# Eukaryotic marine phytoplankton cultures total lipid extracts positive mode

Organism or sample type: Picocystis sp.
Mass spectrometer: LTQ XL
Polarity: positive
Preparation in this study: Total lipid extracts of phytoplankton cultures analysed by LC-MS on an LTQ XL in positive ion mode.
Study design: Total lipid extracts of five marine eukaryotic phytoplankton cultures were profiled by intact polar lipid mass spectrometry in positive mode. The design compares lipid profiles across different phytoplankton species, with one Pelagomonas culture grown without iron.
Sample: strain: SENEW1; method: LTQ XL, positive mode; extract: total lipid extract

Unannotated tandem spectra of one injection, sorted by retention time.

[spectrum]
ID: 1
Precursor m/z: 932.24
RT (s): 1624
# m/z	интенсивность
591.2911	100
573.4878	58
313.1926	29
335.2647	23
735.4223	11
652.2615	6
653.1933	5

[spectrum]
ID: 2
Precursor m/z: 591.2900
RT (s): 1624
# m/z	интенсивность
573.4723	100
313.2485	59
335.2239	47
317.2455	19
261.2130	15
499.4374	6
243.1803	4

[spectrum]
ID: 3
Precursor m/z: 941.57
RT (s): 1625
# m/z	интенсивность
659.3618	100
660.3703	34
683.3430	34
685.3491	14
684.3123	12
497.3110	7
777.4942	7
661.3373	7

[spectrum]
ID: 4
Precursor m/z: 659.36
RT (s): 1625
# m/z	интенсивность
497.2761	100
498.3890	22
405.0895	17
347.0447	9

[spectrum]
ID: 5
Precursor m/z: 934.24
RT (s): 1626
# m/z	интенсивность
313.2466	100
575.5214	52
337.2528	42
591.4568	32
593.3187	30
592.4438	22
573.5052	20
574.6807	13
737.3481	12
335.2310	10
590.8544	6
754.8397	6
735.4617	4

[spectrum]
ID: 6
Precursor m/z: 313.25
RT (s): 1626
# m/z	интенсивность
257.2010	100
94.9902	47
109.0690	38
123.1126	34
239.1808	22
97.1005	19
137.1265	13
151.1465	12
125.1195	10
165.0402	7
117.0739	7
98.9671	6
111.0778	5
221.1466	5
135.1177	5
89.1188	4
201.0966	4
93.0985	4

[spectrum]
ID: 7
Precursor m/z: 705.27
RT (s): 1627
# m/z	интенсивность
291.1850	100
661.3056	44
617.4026	31
335.1788	31
579.3430	21
309.1231	19
279.1836	16
485.2811	16
235.1243	15
247.2875	13
265.0494	13
221.1437	13
573.1600	12
441.2751	11
317.1785	11
353.1072	11
254.9462	11
343.2331	10
397.1067	9
378.9885	8
599.0753	8
319.2011	7

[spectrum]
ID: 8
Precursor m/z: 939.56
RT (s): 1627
# m/z	интенсивность
659.3889	100
683.3828	41
660.3407	30
596.1786	12
681.3386	12
684.3526	10
313.2923	8
497.3270	8
777.5229	7
682.5806	7
314.2649	6
339.2882	6
578.5152	5
340.2615	5
595.1119	4

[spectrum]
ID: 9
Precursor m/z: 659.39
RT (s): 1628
# m/z	интенсивность
497.2825	100
498.3846	20
405.1638	18
347.1033	9

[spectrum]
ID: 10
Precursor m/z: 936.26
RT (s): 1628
# m/z	интенсивность
313.2500	100
593.1704	57
575.4477	52
337.2279	49
576.4156	16
314.3396	15
659.3085	14
737.4401	13
754.8044	11
681.2929	9
338.2592	8
594.4321	6

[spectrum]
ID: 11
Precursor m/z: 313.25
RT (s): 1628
# m/z	интенсивность
257.1840	100
109.0853	40
94.9521	37
123.0581	34
239.1794	30
97.0931	19
258.3038	13
137.0168	11
151.1020	9
165.1062	8
221.1321	7
102.9919	7
110.9760	6
201.1650	5
159.1131	5
125.1257	5
187.0106	4
89.0252	4
215.1871	4

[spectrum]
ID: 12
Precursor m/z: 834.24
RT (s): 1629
# m/z	интенсивность
573.3876	100
817.2028	89
591.3721	73
313.2031	49
539.2297	45
799.3043	44
335.2057	44
561.2188	33
781.4700	15
261.2220	9
589.4926	6
465.1404	6
317.2447	6
745.4410	6
763.3437	6
815.3411	5

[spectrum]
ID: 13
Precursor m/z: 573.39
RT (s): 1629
# m/z	интенсивность
317.2339	100
261.1398	89
499.4543	56
313.1869	40
517.4860	36
243.2233	29
333.2307	14
173.1448	11
481.4905	10
555.5794	9
299.2961	8
239.1594	8
158.9289	8
174.9903	6

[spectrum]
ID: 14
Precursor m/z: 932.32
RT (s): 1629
# m/z	интенсивность
591.3185	100
573.4885	59
313.2129	32
335.2914	25
735.3505	11

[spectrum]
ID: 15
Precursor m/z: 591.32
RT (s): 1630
# m/z	интенсивность
573.4073	100
313.2878	61
335.2313	46
261.1654	17
317.2371	14
499.4841	6

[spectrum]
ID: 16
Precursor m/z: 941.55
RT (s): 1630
# m/z	интенсивность
659.3552	100
683.3137	37
660.3917	34
684.3332	13
685.3389	12
661.3177	9
777.4839	8
497.3163	7

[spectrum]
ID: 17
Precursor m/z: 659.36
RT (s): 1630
# m/z	интенсивность
497.2886	100
498.4059	27
405.1533	16
347.0528	10

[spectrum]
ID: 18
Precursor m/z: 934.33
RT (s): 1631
# m/z	интенсивность
591.2974	100
313.2355	76
573.4318	46
592.3897	42
575.5453	29
335.2177	25
337.2599	25
574.4839	24
593.3344	17
752.9501	10
735.3784	8
314.3109	7
737.3881	7
736.4893	5
336.2354	5

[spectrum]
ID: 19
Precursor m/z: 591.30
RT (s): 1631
# m/z	интенсивность
573.4169	100
313.3255	64
335.2740	44
317.1993	18
261.1960	16
499.5007	4
243.1699	4

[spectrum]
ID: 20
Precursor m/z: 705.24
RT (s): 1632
# m/z	интенсивность
291.1256	100
661.3632	45
335.1601	42
579.2261	35
247.2299	31
617.3524	31
264.9925	24
299.1804	20
353.0046	15
343.1711	14
573.2874	13
317.1471	12
308.8932	12
485.1824	11
221.0410	11
529.2902	11
255.0651	10
278.9719	10
513.0219	9
289.1550	9
397.2321	9
491.0812	9

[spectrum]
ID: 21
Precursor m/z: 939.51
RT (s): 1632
# m/z	интенсивность
659.3784	100
683.3754	31
660.3666	29
681.3220	24
682.3277	9
684.3547	8
497.2797	8
777.5096	7
596.4278	7
313.2982	5
314.3020	4
775.4993	4

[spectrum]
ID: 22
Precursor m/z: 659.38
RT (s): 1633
# m/z	интенсивность
497.2346	100
498.2696	25
405.1246	16
347.1197	9

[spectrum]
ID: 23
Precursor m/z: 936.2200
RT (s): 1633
# m/z	интенсивность
313.2210	100
593.2285	53
575.3994	51
337.2258	46
659.3580	40
681.3797	23
576.4737	19
314.2420	17
737.3376	13
594.3214	11
592.3580	11
338.3007	9
755.1594	7
754.5332	5
738.4006	4
775.5809	4

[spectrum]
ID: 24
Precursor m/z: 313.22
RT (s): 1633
# m/z	интенсивность
257.2245	100
95.0302	50
109.0814	49
239.1215	40
123.0329	24
137.0735	16
111.1205	13
97.1106	12
240.2258	11
102.9844	7
125.0666	7
221.2367	7
135.0891	6
89.0509	6
159.0868	5
165.1971	5
139.0470	5

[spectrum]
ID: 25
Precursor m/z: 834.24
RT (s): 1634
# m/z	интенсивность
573.4046	100
817.2491	81
591.2991	77
313.3079	47
539.2281	45
799.3456	43
335.2321	41
561.2281	37
781.3826	14
261.2210	10
763.3932	7
815.3523	7
465.1622	7
745.4103	6
589.5110	6
317.2419	5
243.1093	4

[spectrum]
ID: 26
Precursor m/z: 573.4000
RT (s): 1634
# m/z	интенсивность
317.2971	100
261.2137	95
499.4072	61
313.2198	47
517.4396	43
243.1920	24
299.2543	18
333.2542	18
481.4345	15
555.6285	9
187.0620	6
281.2206	6
516.8326	6
463.4336	6
277.2397	5
173.0897	4
199.0629	4

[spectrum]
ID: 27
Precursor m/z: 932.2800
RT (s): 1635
# m/z	интенсивность
591.2880	100
573.4255	60
313.2320	34
335.2077	27
735.3740	12
590.6735	8

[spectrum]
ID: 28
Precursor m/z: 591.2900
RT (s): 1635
# m/z	интенсивность
573.4370	100
313.2392	61
335.1899	46
261.2441	18
317.2812	15
243.1603	6
499.4791	5

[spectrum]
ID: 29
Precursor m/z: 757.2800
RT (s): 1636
# m/z	интенсивность
343.0115	100
547.2303	88
299.1145	82
669.3381	57
713.3721	54
265.0886	53
309.0921	51
441.2490	46
353.0725	40
397.2850	25
221.0341	17
459.1537	17
493.4765	17
739.0490	16
537.4218	16
650.9647	14
615.3524	11
563.2418	11
625.2491	11
529.3756	11
386.9716	8
238.7626	8

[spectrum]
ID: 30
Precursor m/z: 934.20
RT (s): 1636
# m/z	интенсивность
591.3343	100
573.4500	47
313.2386	39
592.3947	35
335.2581	26
574.4664	21
735.3832	8
314.2277	7
753.3113	6
575.4185	6
337.3090	6
593.3460	4
336.2640	4

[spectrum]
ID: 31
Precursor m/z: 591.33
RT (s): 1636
# m/z	интенсивность
573.4399	100
313.2034	65
335.2637	43
261.2711	19
317.2269	17
499.4478	5
243.2116	4

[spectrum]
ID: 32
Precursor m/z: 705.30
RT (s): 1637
# m/z	интенсивность
291.2242	100
661.2949	35
335.1741	33
579.1703	27
617.3022	24
247.2394	17
309.1393	14
485.3260	13
353.1926	12
289.2071	12
573.3171	12
317.1711	11
299.1146	11
441.2936	11
235.1178	11
279.0331	10
529.2625	9
264.9859	8
513.2809	8
305.0287	7
220.9623	7
687.2430	6

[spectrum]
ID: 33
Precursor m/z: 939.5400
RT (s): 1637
# m/z	интенсивность
659.3508	100
681.3188	33
660.3519	31
683.3277	20
682.3218	12
497.3242	7
775.4587	6
684.3328	6
661.3557	4
777.5056	4

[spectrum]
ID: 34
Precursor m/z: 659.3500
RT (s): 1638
# m/z	интенсивность
497.2455	100
498.3371	24
405.0134	17
347.0853	9

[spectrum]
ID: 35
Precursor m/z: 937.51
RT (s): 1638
# m/z	интенсивность
659.3309	100
681.2838	56
313.2334	34
660.4315	27
682.3103	18
594.3270	17
314.2340	17
595.2900	13
576.4729	13
577.4970	12
339.2672	11
775.4864	11
337.1915	9
593.2899	9
338.2424	8
497.3131	7
575.5297	6
657.2513	5
519.3074	5
755.4908	4
776.4705	4

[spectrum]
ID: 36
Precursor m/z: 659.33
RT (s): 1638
# m/z	интенсивность
497.3054	100
498.3960	21
405.1692	17
347.1027	9

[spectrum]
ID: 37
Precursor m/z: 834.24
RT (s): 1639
# m/z	интенсивность
573.4367	100
817.2109	87
591.3071	79
313.3434	53
539.2404	49
799.4304	45
335.3112	41
561.2659	38
781.3948	19
261.1613	11
745.3707	8
465.1964	7
608.3363	6
815.3843	6
589.3975	6
763.4558	6
317.3209	5
487.3198	4
607.4795	4

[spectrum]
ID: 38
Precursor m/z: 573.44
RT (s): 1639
# m/z	интенсивность
317.2637	100
261.1456	88
499.3828	42
313.2529	36
517.4489	28
243.2547	28
481.4596	19
299.2468	13
333.3049	9
239.1447	8
187.2009	8
555.4736	6

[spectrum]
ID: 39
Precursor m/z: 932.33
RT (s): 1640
# m/z	интенсивность
591.3362	100
573.3980	58
313.3072	33
335.2383	28
590.7294	12
735.3326	12
589.5238	6
752.9808	4

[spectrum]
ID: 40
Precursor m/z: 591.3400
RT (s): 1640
# m/z	интенсивность
573.4297	100
313.2049	55
335.2136	44
317.2960	19
261.2560	16
243.1453	5
499.5452	4

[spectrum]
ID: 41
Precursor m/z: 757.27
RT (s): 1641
# m/z	интенсивность
547.2237	100
343.1552	83
713.3637	71
299.1864	59
353.2354	45
669.4162	43
309.0170	36
264.9984	27
485.0903	24
397.2112	23
221.0634	17
441.1635	16
581.3265	13
651.2396	12
739.3752	12
625.2748	11
459.2189	9
529.3707	9
537.1279	8
607.1923	7
415.2795	7
519.1866	7

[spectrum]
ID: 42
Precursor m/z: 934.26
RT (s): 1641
# m/z	интенсивность
591.3502	100
573.4570	43
313.2573	30
592.3577	29
335.2413	24
574.4617	16
735.4026	10
752.7047	5
314.2774	5
753.3102	4

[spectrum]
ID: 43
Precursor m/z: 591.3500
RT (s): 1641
# m/z	интенсивность
573.4064	100
313.2130	66
335.1971	49
317.2433	17
261.1443	14
499.3533	6
243.1224	5

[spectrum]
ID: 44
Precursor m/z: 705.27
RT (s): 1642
# m/z	интенсивность
291.2598	100
661.2214	45
335.1165	40
579.2809	29
247.2112	26
617.2133	26
441.3190	21
317.2651	18
279.0861	17
235.1160	16
309.1834	16
221.1136	14
396.9250	14
265.0088	13
353.1474	12
573.2026	12
485.2263	12
299.1722	11
323.2819	8
491.2898	8
343.0651	8
255.1494	8

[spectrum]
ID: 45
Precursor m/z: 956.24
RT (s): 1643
# m/z	интенсивность
613.4029	100
614.4604	56
615.5640	26
595.4196	17
596.4530	10
335.3116	9
757.3984	8
758.3914	5
774.8347	5
597.5417	4

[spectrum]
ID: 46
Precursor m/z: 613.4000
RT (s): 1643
# m/z	интенсивность
595.4628	100
596.4831	55
521.3544	51
522.3597	37
337.2322	20
539.4416	19
503.4341	19
333.2090	13
459.4395	10
540.3463	10
313.3589	9
543.4462	9
455.3900	9
327.2908	8
369.2763	8
395.4722	7
504.7042	7
355.2410	7
320.0702	7
285.2293	7
351.2117	7
461.5651	6

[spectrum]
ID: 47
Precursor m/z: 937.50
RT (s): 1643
# m/z	интенсивность
659.3260	100
681.3636	63
660.3129	30
313.2144	24
682.3530	16
775.4596	11
595.2372	11
594.3510	11
314.2666	11
576.4545	9
497.3094	9
339.2629	8
577.4508	8
337.2567	7
593.4523	7
338.2135	6
657.3023	6
519.2811	5
592.5530	5
776.5784	4

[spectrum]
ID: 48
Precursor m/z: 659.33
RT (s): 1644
# m/z	интенсивность
497.3207	100
498.3312	21
405.0898	15
347.0555	10

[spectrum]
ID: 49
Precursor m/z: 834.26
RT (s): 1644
# m/z	интенсивность
573.4370	100
817.3199	75
591.3050	74
539.2636	50
313.2697	48
799.3394	42
335.3177	36
561.1763	33
781.3974	15
816.6697	10
261.2191	10
465.1990	7
317.3207	7
745.4416	6
763.3832	6
815.4603	6
589.5569	5
607.4255	5
608.3279	4

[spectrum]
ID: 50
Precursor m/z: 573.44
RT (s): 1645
# m/z	интенсивность
317.1948	100
261.1714	70
313.2518	55
499.4090	44
243.1783	37
517.4811	34
481.4621	19
299.2343	16
333.0909	15
187.0556	6
238.8709	5
555.5700	5
172.9932	5
463.4686	5
201.1273	4
163.0915	4

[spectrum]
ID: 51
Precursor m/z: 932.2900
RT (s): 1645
# m/z	интенсивность
591.3719	100
573.4917	65
313.2049	34
335.3044	30
590.7591	21
589.4805	13
735.4138	12
753.0577	6

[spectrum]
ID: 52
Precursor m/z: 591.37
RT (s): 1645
# m/z	интенсивность
573.5212	100
313.2254	55
335.2006	39
317.3166	16
261.1978	15
572.4311	8
243.2381	4
499.4906	4

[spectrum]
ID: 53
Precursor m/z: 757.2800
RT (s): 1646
# m/z	интенсивность
669.3569	100
547.2077	94
353.1533	92
713.3692	88
343.0837	85
299.0013	83
309.1782	68
265.1031	65
459.1329	39
441.2738	32
493.3888	32
221.1311	30
581.2833	27
529.0827	25
397.1400	21
386.9921	21
625.3666	20
537.2245	20
651.3872	19
449.3458	17
503.3279	17
371.2731	16

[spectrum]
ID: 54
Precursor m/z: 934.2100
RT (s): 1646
# m/z	интенсивность
591.3793	100
573.4138	53
313.2197	37
592.3277	37
335.3413	29
574.4393	21
590.7090	12
735.3502	11
753.1634	8
314.1998	6
336.2478	5
752.2679	5
736.3867	4

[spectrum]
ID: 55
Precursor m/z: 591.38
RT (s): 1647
# m/z	интенсивность
573.4282	100
313.2831	74
335.2233	47
261.1284	17
317.2959	14
243.2387	6

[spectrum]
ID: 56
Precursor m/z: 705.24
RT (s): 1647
# m/z	интенсивность
291.1375	100
335.0984	40
661.3829	32
617.1813	28
247.2205	16
579.2639	14
235.0952	14
299.2378	13
573.3315	12
309.1567	12
353.2061	12
317.2414	12
264.9863	11
343.1844	11
279.1557	11
261.1644	8
687.1382	8
255.0716	8
289.3051	8
485.2316	7
219.0233	7
305.1371	7

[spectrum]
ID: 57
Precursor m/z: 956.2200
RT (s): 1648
# m/z	интенсивность
613.4477	100
614.4595	46
595.4733	16
757.4142	8
596.4728	7
335.1830	6
775.0734	5
758.3697	4

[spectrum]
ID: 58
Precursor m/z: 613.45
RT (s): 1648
# m/z	интенсивность
595.4183	100
521.3798	48
596.4067	25
539.4156	23
503.4449	16
522.4267	13
335.2830	11
337.3043	11
489.4589	9
529.2751	7
557.3491	7
577.3035	7
383.3703	7
540.3810	7
333.1933	6
501.5447	6
475.3442	6
543.3873	5
515.4095	5
315.2408	5
491.3740	4
259.1940	4

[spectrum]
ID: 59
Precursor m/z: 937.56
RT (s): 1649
# m/z	интенсивность
659.3036	100
681.3117	60
660.3604	28
682.2966	19
313.2413	15
775.4087	10
594.4596	10
657.3764	9
497.2783	7
314.2316	7
339.2690	7
595.3935	6
577.4923	6
576.4816	6
683.3205	6
519.3552	5
593.4307	4
776.5939	4

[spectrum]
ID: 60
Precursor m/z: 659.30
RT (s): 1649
# m/z	интенсивность
497.2463	100
498.3056	21
405.1032	16
347.0399	10

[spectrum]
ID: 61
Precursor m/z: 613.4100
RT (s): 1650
# m/z	интенсивность
595.5120	100
521.4771	55
539.3658	33
278.8297	20
329.0922	16
415.4614	13
335.3334	10
255.2596	9
461.4332	8
391.3270	8
217.1492	7
503.3708	7
543.4356	7
261.2831	7
567.4570	7
427.2634	7
313.2573	6
245.0335	6
515.3821	6
411.4230	6
479.4445	6
363.3436	5

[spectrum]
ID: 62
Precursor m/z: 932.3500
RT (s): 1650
# m/z	интенсивность
591.3776	100
573.4559	62
589.3953	46
313.2906	38
335.2273	34
590.6102	33
735.4763	11
571.4228	11
572.5938	9
752.9733	6

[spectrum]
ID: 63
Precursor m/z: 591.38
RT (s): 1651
# m/z	интенсивность
573.4774	100
313.2250	66
335.2006	43
572.6121	20
317.2314	18
261.2556	16
499.5240	5
